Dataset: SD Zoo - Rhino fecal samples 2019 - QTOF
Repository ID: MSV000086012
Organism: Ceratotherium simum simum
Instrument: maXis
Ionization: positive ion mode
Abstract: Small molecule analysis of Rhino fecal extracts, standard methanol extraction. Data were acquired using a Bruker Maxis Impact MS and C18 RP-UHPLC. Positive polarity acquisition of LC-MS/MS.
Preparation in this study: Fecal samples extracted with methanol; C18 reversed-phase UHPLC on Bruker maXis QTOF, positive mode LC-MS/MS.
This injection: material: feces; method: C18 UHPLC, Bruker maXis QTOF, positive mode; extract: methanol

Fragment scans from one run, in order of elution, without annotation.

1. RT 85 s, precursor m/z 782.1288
143.0684 = 4 | 144.0811 = 100
145.0822 = 8 | 161.1081 = 21
162.1112 = 4 | 622.0297 = 17
623.0318 = 5

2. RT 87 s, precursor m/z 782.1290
144.0804 = 100 | 145.0850 = 11
161.1064 = 22 | 622.0261 = 14
623.0361 = 3

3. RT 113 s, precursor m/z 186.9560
89.0388 = 11 | 116.0493 = 33
144.0440 = 38 | 162.0550 = 100

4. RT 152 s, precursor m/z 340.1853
101.0602 = 7 | 122.0599 = 7
123.0558 = 9 | 136.0752 = 6
146.0532 = 5 | 148.0754 = 5
154.0835 = 9 | 164.0710 = 18
166.0865 = 5 | 180.1021 = 12
194.0834 = 5 | 205.0997 = 6
208.0986 = 7 | 223.1072 = 100
224.1128 = 20 | 225.1136 = 5
338.1917 = 6 | 340.1834 = 6

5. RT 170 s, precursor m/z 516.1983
140.0703 = 6 | 148.0740 = 5
156.0771 = 9 | 174.0542 = 4
190.0886 = 5 | 208.0970 = 4
252.0994 = 5 | 287.1389 = 8
295.1083 = 8 | 296.1113 = 6
301.1192 = 6 | 313.1186 = 100
314.1235 = 12 | 321.0930 = 5
339.0996 = 25 | 340.1055 = 6
454.1917 = 6 | 514.2761 = 6

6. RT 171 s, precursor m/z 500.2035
122.0609 = 15 | 140.0707 = 100
146.0590 = 19 | 148.0758 = 73
168.0661 = 44 | 174.0564 = 28
281.0913 = 14 | 285.1200 = 12
287.1399 = 47 | 299.1052 = 13
313.1191 = 54 | 314.1185 = 15
315.1323 = 36 | 323.1025 = 18
341.1145 = 87 | 342.1166 = 31
438.2010 = 13 | 482.1973 = 18

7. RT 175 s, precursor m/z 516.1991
148.0769 = 5 | 156.0771 = 2
267.1145 = 5 | 295.1093 = 9
296.1129 = 3 | 313.1191 = 100
314.1226 = 21 | 315.1283 = 4
339.0995 = 16 | 340.1002 = 4
454.1962 = 3 | 514.2828 = 3

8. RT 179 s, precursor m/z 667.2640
142.0861 = 7 | 182.0821 = 7
208.0964 = 30 | 209.1031 = 9
259.1109 = 9 | 273.1244 = 22
287.1391 = 25 | 301.1205 = 24
303.1325 = 14 | 305.1501 = 8
313.1183 = 7 | 319.1304 = 100
320.1322 = 18 | 321.1427 = 14
331.1295 = 26 | 349.1397 = 54
350.1424 = 6 | 667.2620 = 6

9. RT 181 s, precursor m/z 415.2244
99.0437 = 7 | 102.0904 = 6
115.0390 = 6 | 123.1164 = 5
159.0657 = 11 | 180.1041 = 5
216.1235 = 43 | 217.1111 = 30
218.1170 = 8 | 242.1387 = 3
272.1292 = 6 | 273.1139 = 4
275.1133 = 7 | 290.1392 = 100
291.1415 = 13 | 400.2339 = 3
413.2487 = 3 | 415.2260 = 6

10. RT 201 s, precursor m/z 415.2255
101.0618 = 4 | 126.0917 = 14
213.0919 = 4 | 216.1030 = 6
217.1118 = 26 | 218.1208 = 5
230.1202 = 5 | 255.0675 = 4
261.0909 = 5 | 273.1198 = 9
275.1164 = 5 | 276.1276 = 11
290.1402 = 100 | 291.1433 = 10
306.1152 = 5 | 356.2104 = 4
413.2321 = 4 | 415.2287 = 8

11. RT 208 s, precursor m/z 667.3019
140.0707 = 19 | 287.1405 = 59
303.1342 = 17 | 305.1523 = 100
306.1591 = 14 | 321.1469 = 15
327.1341 = 37 | 335.1617 = 38
341.1546 = 30 | 342.1590 = 27
347.1272 = 17 | 450.2060 = 19
451.2093 = 16 | 480.2129 = 32
482.2315 = 85 | 483.2374 = 22
508.2122 = 15 | 591.2840 = 27

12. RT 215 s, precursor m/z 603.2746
227.0616 = 20 | 228.0644 = 2
245.0723 = 37 | 246.0770 = 4
263.0829 = 57 | 264.0853 = 6
281.0943 = 4 | 415.1678 = 100
416.1718 = 22 | 417.1725 = 6
433.1779 = 6

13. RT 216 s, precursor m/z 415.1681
153.0225 = 4 | 171.0357 = 8
189.0457 = 3 | 209.0506 = 17
227.0609 = 62 | 228.0645 = 6
245.0720 = 100 | 246.0752 = 10
263.0823 = 66 | 264.0870 = 8
281.0945 = 3 | 294.1578 = 4
412.2617 = 2 | 413.2597 = 5
415.1666 = 4

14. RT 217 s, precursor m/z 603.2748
227.0608 = 28 | 228.0662 = 4
245.0724 = 51 | 246.0728 = 5
263.0832 = 77 | 264.0868 = 5
275.1419 = 2 | 281.0936 = 4
415.1683 = 100 | 416.1719 = 22
417.1703 = 6 | 419.1765 = 5
433.1804 = 5 | 583.2953 = 2

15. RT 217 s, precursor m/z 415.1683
105.0698 = 5 | 123.0445 = 4
171.0329 = 5 | 209.0501 = 26
209.0801 = 5 | 227.0607 = 89
228.0664 = 8 | 245.0721 = 100
246.0740 = 14 | 263.0814 = 87
264.0858 = 9 | 287.1769 = 5
326.2197 = 5 | 400.2217 = 5
412.2411 = 5 | 413.1818 = 6
413.2562 = 13 | 415.1645 = 11

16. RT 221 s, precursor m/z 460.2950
136.0643 = 12 | 142.0876 = 26
147.1185 = 5 | 158.0837 = 8
160.0983 = 100 | 161.1024 = 6
164.1086 = 8 | 182.1154 = 6
188.1289 = 5 | 193.1097 = 10
218.1412 = 41 | 219.1460 = 6
265.1232 = 13 | 266.1236 = 12
302.1963 = 5 | 458.2783 = 6
458.3339 = 9 | 460.2895 = 8

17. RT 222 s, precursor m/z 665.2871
212.0938 = 6 | 261.1247 = 5
267.1037 = 20 | 268.1100 = 13
285.1247 = 5 | 295.0995 = 100
296.1027 = 91 | 297.1061 = 18
303.1368 = 25 | 304.1396 = 5
313.1126 = 11 | 314.1131 = 10
335.1635 = 69 | 336.1666 = 14
353.1012 = 6 | 361.1772 = 5
387.0813 = 5 | 482.2366 = 6

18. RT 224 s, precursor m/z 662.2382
249.0946 = 3 | 267.1051 = 22
268.1078 = 4 | 285.1156 = 3
295.0998 = 100 | 296.1033 = 20
297.1050 = 2 | 313.1103 = 10

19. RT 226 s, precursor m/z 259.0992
67.0552 = 3 | 81.0700 = 4
91.0567 = 2 | 93.0723 = 2
95.0507 = 3 | 103.0576 = 3
107.0480 = 2 | 121.0658 = 14
123.0455 = 100 | 123.0818 = 3
124.0497 = 8 | 149.0606 = 53
150.0665 = 5 | 161.0974 = 2
176.1426 = 3

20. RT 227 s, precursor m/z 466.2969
110.0717 = 78 | 119.0887 = 6
121.0667 = 5 | 133.0646 = 6
144.1016 = 11 | 145.0675 = 6
148.0783 = 6 | 156.0779 = 100
157.0806 = 11 | 159.0857 = 4
173.0974 = 6 | 187.0777 = 5
249.1040 = 5 | 293.1573 = 5
420.2911 = 7 | 448.2912 = 5
464.2773 = 11 | 466.2939 = 53

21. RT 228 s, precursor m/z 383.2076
106.0768 = 5 | 107.0750 = 5
112.0750 = 5 | 123.0454 = 8
184.0993 = 5 | 242.1237 = 5
243.1138 = 7 | 259.1470 = 6
268.1342 = 5 | 324.2568 = 7
364.2150 = 9 | 364.2546 = 6
365.2080 = 8 | 366.2272 = 8
380.2508 = 5 | 381.1964 = 11
381.2430 = 10 | 383.2082 = 100

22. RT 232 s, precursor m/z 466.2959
95.0607 = 4 | 110.0726 = 65
123.0414 = 4 | 126.0936 = 3
136.0642 = 5 | 144.1046 = 8
147.1149 = 4 | 156.0785 = 100
157.0840 = 7 | 159.1188 = 4
361.0744 = 4 | 402.2773 = 4
420.2909 = 7 | 448.2823 = 4
463.2996 = 3 | 464.2396 = 4
464.2983 = 5 | 466.2941 = 46

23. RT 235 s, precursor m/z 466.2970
95.0582 = 4 | 95.0871 = 4
105.0717 = 4 | 110.0725 = 62
111.0768 = 6 | 133.1018 = 4
144.1032 = 7 | 147.1188 = 7
148.0783 = 4 | 149.0605 = 6
156.0785 = 100 | 157.0661 = 5
157.0794 = 7 | 344.1772 = 7
420.2888 = 9 | 448.2883 = 5
464.2905 = 7 | 466.2960 = 74

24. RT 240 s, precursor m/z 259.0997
81.0702 = 3 | 91.0566 = 2
93.0711 = 2 | 95.0499 = 5
103.0560 = 3 | 121.0665 = 14
123.0455 = 100 | 124.0483 = 9
149.0619 = 35 | 150.0657 = 4

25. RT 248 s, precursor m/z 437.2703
81.0457 = 21 | 91.0548 = 3
93.0705 = 3 | 105.0708 = 3
109.0652 = 3 | 119.0882 = 4
123.0473 = 4 | 124.0415 = 20
127.0518 = 100 | 128.0548 = 5
147.1197 = 6 | 212.1691 = 4
254.1770 = 3 | 271.0622 = 10
315.1375 = 11 | 421.2770 = 3
435.2593 = 5 | 437.2712 = 17

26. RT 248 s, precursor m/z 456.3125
121.1042 = 8 | 123.1165 = 4
136.0772 = 4 | 145.1038 = 8
146.0941 = 100 | 147.0964 = 11
147.1184 = 6 | 295.2120 = 4
331.1336 = 9 | 361.1133 = 4
362.1129 = 4 | 423.2923 = 6
438.3019 = 7 | 440.2720 = 14
453.2645 = 4 | 453.3045 = 5
454.3029 = 13 | 456.3122 = 81

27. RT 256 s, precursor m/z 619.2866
124.0776 = 10 | 148.0772 = 19
271.1484 = 17 | 287.1432 = 10
295.1580 = 23 | 305.1546 = 92
306.1549 = 12 | 351.2196 = 31
351.9672 = 11 | 393.9757 = 22
415.9781 = 15 | 450.2104 = 15
451.2179 = 13 | 455.9960 = 25
475.9998 = 25 | 477.9960 = 40
540.0150 = 100 | 558.0233 = 36

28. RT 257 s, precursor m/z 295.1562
93.0720 = 4 | 95.0519 = 4
107.0788 = 4 | 120.0836 = 8
121.0843 = 7 | 133.1033 = 6
134.0985 = 6 | 163.1367 = 6
164.1434 = 7 | 176.1467 = 7
177.1494 = 7 | 247.2278 = 12
274.2228 = 12 | 275.2222 = 48
276.2294 = 7 | 292.2322 = 10
293.2353 = 100 | 295.1544 = 31

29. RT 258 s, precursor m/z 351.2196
83.0873 = 6 | 105.0731 = 8
112.0746 = 6 | 124.0751 = 7
133.1017 = 13 | 145.1031 = 9
147.1156 = 6 | 149.0995 = 9
235.1353 = 6 | 293.1462 = 7
311.1161 = 8 | 331.2176 = 7
332.2163 = 8 | 332.2650 = 7
334.2230 = 7 | 349.2084 = 21
349.2508 = 11 | 351.2195 = 100

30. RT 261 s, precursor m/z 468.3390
158.1193 = 100 | 159.1232 = 8
345.1509 = 11 | 465.3122 = 4
466.3203 = 10 | 468.3400 = 5

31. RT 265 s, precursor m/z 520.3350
89.0626 = 5 | 105.0706 = 5
133.0891 = 5 | 145.1081 = 4
147.1199 = 5 | 161.1361 = 6
173.1347 = 7 | 187.1503 = 5
201.1658 = 4 | 217.1619 = 4
295.1542 = 5 | 305.1392 = 5
384.2627 = 5 | 420.2878 = 6
421.3192 = 5 | 504.3306 = 5
518.3444 = 5 | 520.3371 = 100

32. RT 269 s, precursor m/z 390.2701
101.0612 = 2 | 132.0809 = 1
145.1003 = 1 | 146.0998 = 1
173.1075 = 1 | 242.1908 = 1
244.2079 = 1 | 246.1594 = 1
270.1915 = 5 | 272.2056 = 28
273.2100 = 5 | 274.2168 = 1
288.1992 = 1 | 290.2161 = 22
291.2206 = 4 | 292.2335 = 1
388.2564 = 5 | 390.2704 = 100

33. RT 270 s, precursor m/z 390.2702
83.0490 = 2 | 101.0605 = 3
118.0664 = 1 | 132.0823 = 1
146.0977 = 1 | 147.1187 = 1
232.1388 = 1 | 244.2119 = 3
246.1539 = 1 | 270.1914 = 2
272.2052 = 36 | 273.2096 = 8
274.1940 = 1 | 274.2135 = 1
290.2166 = 22 | 291.2195 = 4
388.2555 = 3 | 390.2703 = 100

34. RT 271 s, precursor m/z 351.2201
95.0860 = 11 | 107.0889 = 10
108.0813 = 8 | 119.0877 = 8
123.0810 = 12 | 133.1033 = 11
136.1107 = 5 | 139.0755 = 7
146.0685 = 5 | 159.1170 = 5
192.1434 = 5 | 235.1363 = 6
237.1107 = 6 | 293.1376 = 5
335.2728 = 7 | 349.1630 = 6
349.2050 = 13 | 351.2196 = 100

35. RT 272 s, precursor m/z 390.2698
83.0505 = 3 | 101.0586 = 4
107.0865 = 3 | 121.1036 = 2
160.1154 = 2 | 232.1386 = 3
244.2102 = 4 | 246.1525 = 2
270.1895 = 4 | 272.2057 = 32
273.2076 = 6 | 274.2161 = 3
290.2175 = 18 | 291.2189 = 4
292.2287 = 2 | 372.2679 = 2
388.2565 = 7 | 390.2707 = 100

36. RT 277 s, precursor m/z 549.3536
299.1800 = 49 | 300.1876 = 100
301.1919 = 20 | 302.1937 = 3
424.2654 = 12 | 425.2731 = 23
426.2758 = 7 | 547.3475 = 3
549.3522 = 30

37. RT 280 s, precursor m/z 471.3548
95.0870 = 14 | 109.1035 = 13
119.0877 = 21 | 121.1034 = 12
133.1026 = 18 | 145.1040 = 13
147.1192 = 19 | 158.1200 = 100
159.1221 = 24 | 161.1350 = 16
163.1508 = 12 | 175.1508 = 12
187.1512 = 16 | 189.1672 = 66
190.1709 = 14 | 201.1667 = 12
203.1828 = 33 | 221.1941 = 13

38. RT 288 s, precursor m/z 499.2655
231.0957 = 2 | 239.1005 = 2
251.1007 = 5 | 257.1124 = 3
267.1272 = 2 | 269.1106 = 39
270.1136 = 5 | 287.1212 = 63
288.1257 = 8 | 305.1326 = 100
306.1365 = 13 | 307.1355 = 3
323.1436 = 10 | 499.2665 = 14

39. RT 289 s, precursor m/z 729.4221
197.0814 = 4 | 253.1422 = 11
269.1114 = 18 | 287.1206 = 18
288.1260 = 4 | 305.1335 = 52
306.1331 = 5 | 323.1462 = 5
351.2235 = 7 | 497.2409 = 3
499.2652 = 100 | 500.2706 = 27
501.2716 = 10 | 501.3322 = 5
517.2796 = 5 | 726.4169 = 4
726.4687 = 4 | 727.4188 = 4

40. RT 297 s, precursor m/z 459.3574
95.0863 = 49 | 107.0867 = 85
119.0877 = 52 | 121.1016 = 53
123.1192 = 45 | 133.0649 = 44
135.1185 = 75 | 144.0824 = 48
147.1206 = 55 | 149.0976 = 57
149.1349 = 58 | 157.1013 = 56
159.1193 = 77 | 171.1194 = 100
173.1363 = 83 | 175.1515 = 63
177.1651 = 54 | 187.1505 = 94

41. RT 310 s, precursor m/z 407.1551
77.0391 = 3 | 107.0507 = 100
108.0544 = 7 | 121.1039 = 2
123.0460 = 36 | 124.0497 = 3
131.0877 = 2 | 147.0476 = 3
149.0616 = 4 | 165.0577 = 46
166.0612 = 5 | 179.0745 = 4
187.1515 = 2 | 271.0981 = 6
272.1038 = 2 | 301.1075 = 4
342.2158 = 2 | 405.2590 = 2

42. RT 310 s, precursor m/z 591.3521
144.0817 = 5 | 146.0628 = 9
188.0764 = 28 | 189.0762 = 6
195.0995 = 5 | 211.0969 = 6
235.1719 = 6 | 271.1375 = 6
386.2756 = 28 | 387.2772 = 12
404.2880 = 100 | 405.2902 = 26
547.3095 = 5 | 588.3924 = 8
589.2824 = 6 | 589.3762 = 10
589.4223 = 11 | 591.3510 = 60

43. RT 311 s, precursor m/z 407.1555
107.0509 = 100 | 107.0849 = 3
108.0530 = 7 | 109.1045 = 2
119.0848 = 2 | 123.0462 = 41
124.0473 = 4 | 131.0866 = 3
135.1175 = 4 | 147.1180 = 3
149.0606 = 4 | 165.0569 = 62
166.0606 = 4 | 177.0551 = 4
191.0731 = 4 | 271.0993 = 5
301.1089 = 4 | 405.2278 = 3

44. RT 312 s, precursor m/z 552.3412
80.9472 = 1 | 93.0693 = 1
105.0707 = 1 | 189.1650 = 1
323.1484 = 1 | 386.2730 = 3
404.2895 = 2 | 509.3347 = 1
511.3121 = 1 | 516.3264 = 3
517.3301 = 2 | 534.3298 = 38
535.3345 = 12 | 536.3378 = 3
549.3850 = 2 | 550.3592 = 1
550.4258 = 2 | 552.3414 = 100

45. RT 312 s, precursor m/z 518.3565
105.0696 = 2 | 119.0869 = 2
173.1347 = 2 | 291.1608 = 3
292.1634 = 2 | 386.2659 = 3
387.2795 = 2 | 482.3364 = 3
483.3220 = 2 | 498.3318 = 4
499.3163 = 2 | 500.2741 = 2
500.3440 = 36 | 501.3474 = 15
502.3491 = 2 | 515.3343 = 4
516.3397 = 16 | 518.3555 = 100

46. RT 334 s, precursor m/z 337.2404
93.0730 = 6 | 95.0882 = 12
119.0840 = 7 | 121.1038 = 9
123.1187 = 9 | 124.1150 = 33
125.1191 = 6 | 135.1192 = 7
136.0549 = 24 | 138.0486 = 17
163.0723 = 9 | 254.2466 = 7
279.1300 = 8 | 304.1990 = 5
335.2264 = 19 | 337.2406 = 100

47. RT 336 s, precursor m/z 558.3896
121.0684 = 7 | 123.0424 = 7
125.1000 = 8 | 135.1194 = 12
137.0597 = 8 | 209.0834 = 10
237.1081 = 9 | 262.1357 = 6
263.1318 = 7 | 289.1589 = 6
298.1486 = 7 | 311.1455 = 7
367.2450 = 7 | 540.3777 = 42
541.3738 = 8 | 556.3395 = 12
556.3811 = 14 | 558.3895 = 100

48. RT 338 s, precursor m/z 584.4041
123.0446 = 1 | 125.0998 = 1
133.1039 = 1 | 197.0845 = 2
209.0844 = 1 | 230.1178 = 1
283.1210 = 1 | 286.1881 = 1
299.1313 = 1 | 301.0745 = 2
339.1492 = 1 | 339.2541 = 1
466.3454 = 3 | 467.3502 = 1
484.3501 = 2 | 581.3513 = 1
582.3920 = 2 | 584.4044 = 100

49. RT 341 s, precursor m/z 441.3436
95.0875 = 30 | 107.0871 = 42
109.1030 = 48 | 119.0872 = 59
121.1031 = 54 | 133.1031 = 33
135.1184 = 33 | 145.1023 = 40
147.1192 = 56 | 149.1355 = 44
159.1196 = 38 | 161.1355 = 44
175.1506 = 52 | 177.1661 = 60
187.1503 = 49 | 189.1672 = 100
191.1822 = 43 | 203.1824 = 54

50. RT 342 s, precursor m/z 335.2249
91.0566 = 2 | 123.0452 = 2
124.1235 = 2 | 133.1026 = 2
177.0920 = 2 | 250.1458 = 3
333.2039 = 2 | 335.2254 = 100

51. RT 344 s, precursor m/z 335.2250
69.0723 = 4 | 97.0663 = 4
107.0881 = 3 | 109.1023 = 3
121.1047 = 6 | 123.0837 = 7
169.0848 = 3 | 191.1078 = 4
275.1333 = 4 | 333.2008 = 3
335.2260 = 100

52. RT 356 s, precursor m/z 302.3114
88.0778 = 12 | 102.0939 = 12
106.0890 = 19 | 133.1023 = 6
157.1052 = 5 | 159.1263 = 5
284.3044 = 13 | 285.2983 = 5
302.3117 = 100

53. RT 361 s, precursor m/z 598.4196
107.0860 = 7 | 109.1004 = 7
123.0430 = 8 | 153.0566 = 7
193.0955 = 8 | 221.1545 = 7
237.1164 = 8 | 309.1369 = 7
327.1549 = 7 | 329.1613 = 7
497.2995 = 7 | 557.3361 = 8
580.4037 = 13 | 581.4148 = 11
595.3599 = 9 | 596.3733 = 10
596.4410 = 7 | 598.4219 = 100

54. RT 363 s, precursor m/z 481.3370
107.0878 = 19 | 109.1038 = 13
123.0437 = 12 | 145.1047 = 11
147.1158 = 11 | 161.1366 = 11
173.1359 = 17 | 175.1510 = 12
177.1658 = 11 | 187.1538 = 17
189.1673 = 15 | 191.1848 = 15
203.1831 = 12 | 227.1825 = 17
233.1579 = 12 | 463.3291 = 11
479.3152 = 15 | 481.3378 = 100

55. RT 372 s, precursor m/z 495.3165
95.0850 = 3 | 105.0715 = 4
107.0868 = 2 | 121.0641 = 2
125.0952 = 2 | 133.1030 = 2
187.1527 = 3 | 188.1518 = 2
189.1668 = 3 | 191.1781 = 2
193.0866 = 3 | 199.1513 = 3
277.1859 = 3 | 371.1673 = 2
435.2402 = 3 | 451.3207 = 9
493.3003 = 5 | 495.3151 = 100

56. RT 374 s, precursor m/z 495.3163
91.0554 = 6 | 109.1017 = 10
123.1194 = 6 | 149.0957 = 8
165.0932 = 7 | 173.1402 = 6
181.0849 = 7 | 187.1512 = 7
195.1029 = 7 | 203.1754 = 6
209.0821 = 8 | 215.1535 = 6
405.2674 = 7 | 451.3245 = 15
479.3265 = 20 | 479.3774 = 6
493.3206 = 14 | 495.3174 = 100

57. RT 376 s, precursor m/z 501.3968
95.0884 = 4 | 149.1357 = 5
151.0727 = 4 | 159.1217 = 5
185.1393 = 4 | 195.0950 = 4
197.0815 = 7 | 221.1197 = 4
237.1104 = 4 | 239.1258 = 4
245.1594 = 4 | 251.1264 = 8
311.1534 = 5 | 499.2618 = 6
499.2984 = 7 | 499.3456 = 14
501.3990 = 100

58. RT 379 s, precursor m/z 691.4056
197.0808 = 8 | 237.1097 = 6
251.1240 = 5 | 297.1329 = 6
391.2609 = 5 | 506.2594 = 7
578.3044 = 6 | 619.3441 = 13
688.3919 = 6 | 689.3728 = 8
691.3970 = 100

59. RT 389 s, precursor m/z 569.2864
123.0443 = 3 | 137.0591 = 2
147.1197 = 2 | 156.0684 = 2
159.1209 = 2 | 181.0906 = 2
183.0663 = 2 | 237.1185 = 3
279.1205 = 2 | 293.1483 = 2
295.1606 = 2 | 507.2873 = 2
549.2697 = 2 | 551.2688 = 5
552.2834 = 2 | 567.2678 = 8
567.3808 = 5 | 569.2861 = 100

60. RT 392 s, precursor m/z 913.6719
109.1023 = 9 | 149.1354 = 9
175.1509 = 9 | 177.1658 = 43
189.1673 = 18 | 193.1591 = 9
203.1825 = 21 | 263.1696 = 16
393.3243 = 23 | 411.3330 = 15
421.3137 = 22 | 422.3137 = 9
439.3276 = 100 | 440.3329 = 46
455.3186 = 25 | 456.3295 = 17
457.3413 = 21 | 479.3184 = 17

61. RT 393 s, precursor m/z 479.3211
107.0887 = 3 | 119.0900 = 5
121.1043 = 5 | 123.0451 = 5
157.1034 = 3 | 159.1175 = 3
177.1667 = 5 | 185.1340 = 5
193.0862 = 3 | 202.1664 = 3
211.1508 = 3 | 221.1273 = 3
237.1094 = 3 | 476.3350 = 3
477.2683 = 4 | 477.3029 = 3
477.3339 = 3 | 479.3215 = 100

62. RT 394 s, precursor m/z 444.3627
107.0877 = 45 | 109.1031 = 45
119.0870 = 67 | 121.1029 = 69
133.1031 = 83 | 135.1193 = 48
147.1194 = 63 | 149.1349 = 57
159.1196 = 70 | 161.1350 = 100
173.1353 = 73 | 175.1505 = 86
177.1671 = 75 | 187.1515 = 59
189.1665 = 79 | 201.1661 = 42
203.1840 = 42 | 425.3476 = 53

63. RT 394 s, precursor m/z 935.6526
137.0613 = 3 | 383.3347 = 6
455.3231 = 5 | 465.3423 = 9
477.3096 = 5 | 478.3175 = 3
479.3217 = 100 | 480.3278 = 31
481.3369 = 9 | 493.2983 = 16
494.3037 = 12 | 495.3156 = 11
495.3597 = 4 | 496.3414 = 4
497.3305 = 7 | 497.3676 = 5
499.3869 = 3 | 933.5534 = 4

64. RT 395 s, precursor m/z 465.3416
97.0671 = 6 | 109.1016 = 7
111.0819 = 6 | 119.0876 = 11
133.1033 = 11 | 135.1190 = 7
147.1177 = 6 | 161.1345 = 16
163.1497 = 6 | 175.1521 = 6
177.1642 = 12 | 189.1661 = 12
201.1678 = 8 | 205.1618 = 11
237.1159 = 8 | 273.2203 = 6
448.3105 = 6 | 465.3423 = 100

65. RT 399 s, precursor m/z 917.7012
177.1673 = 71 | 203.1824 = 20
221.1580 = 13 | 233.1573 = 29
247.1741 = 49 | 423.3331 = 73
424.3301 = 19 | 441.3436 = 100
442.3480 = 31 | 455.3199 = 22
456.3231 = 17 | 457.3330 = 23
459.3543 = 65 | 460.3563 = 13
479.3212 = 16 | 481.3361 = 12
825.5732 = 14 | 915.5826 = 11

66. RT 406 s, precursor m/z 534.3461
123.0804 = 2 | 133.0873 = 7
144.0784 = 5 | 145.1076 = 2
177.1135 = 3 | 211.0973 = 3
221.1426 = 3 | 495.3257 = 2
495.3581 = 3 | 515.3201 = 3
531.3324 = 3 | 531.3741 = 2
531.8416 = 4 | 532.3383 = 4
534.3470 = 100

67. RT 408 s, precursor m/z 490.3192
71.0874 = 1 | 89.0602 = 5
124.0839 = 2 | 133.0875 = 7
144.0785 = 2 | 166.0950 = 1
177.1134 = 2 | 189.1649 = 1
221.1414 = 2 | 277.1038 = 1
403.2194 = 2 | 403.7177 = 2
406.2331 = 1 | 419.1779 = 2
487.3147 = 2 | 487.8106 = 3
488.3181 = 1 | 490.3187 = 100

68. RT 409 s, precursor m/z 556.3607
89.0602 = 4 | 124.0837 = 1
133.0884 = 4 | 144.0724 = 3
166.0900 = 1 | 175.1003 = 1
177.1144 = 2 | 195.1082 = 1
295.1553 = 1 | 490.3177 = 1
517.2953 = 1 | 523.2805 = 1
553.2891 = 13 | 553.3571 = 2
553.3917 = 3 | 554.2905 = 11
554.4042 = 1 | 556.3596 = 100

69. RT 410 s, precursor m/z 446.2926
80.0570 = 3 | 89.0614 = 11
99.0457 = 3 | 109.1033 = 3
119.0863 = 3 | 121.1027 = 3
133.0875 = 9 | 161.1340 = 4
177.1142 = 4 | 187.1525 = 2
201.1634 = 3 | 233.0736 = 4
277.1045 = 4 | 359.1898 = 5
437.2383 = 3 | 443.2833 = 3
443.7851 = 4 | 446.2917 = 100

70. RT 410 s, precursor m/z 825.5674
133.0870 = 1 | 134.0925 = 1
825.5672 = 100

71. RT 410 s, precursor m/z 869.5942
133.0889 = 1 | 134.0918 = 1
147.0474 = 1 | 177.1140 = 1
411.2196 = 1 | 866.6564 = 1
867.6537 = 1 | 869.5945 = 100

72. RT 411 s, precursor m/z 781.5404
133.0887 = 1 | 781.5407 = 100

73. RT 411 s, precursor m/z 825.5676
89.0613 = 1 | 133.0874 = 1
822.6119 = 1 | 825.5671 = 100

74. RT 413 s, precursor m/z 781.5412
123.0435 = 1 | 133.0875 = 1
778.5972 = 1 | 781.5416 = 100
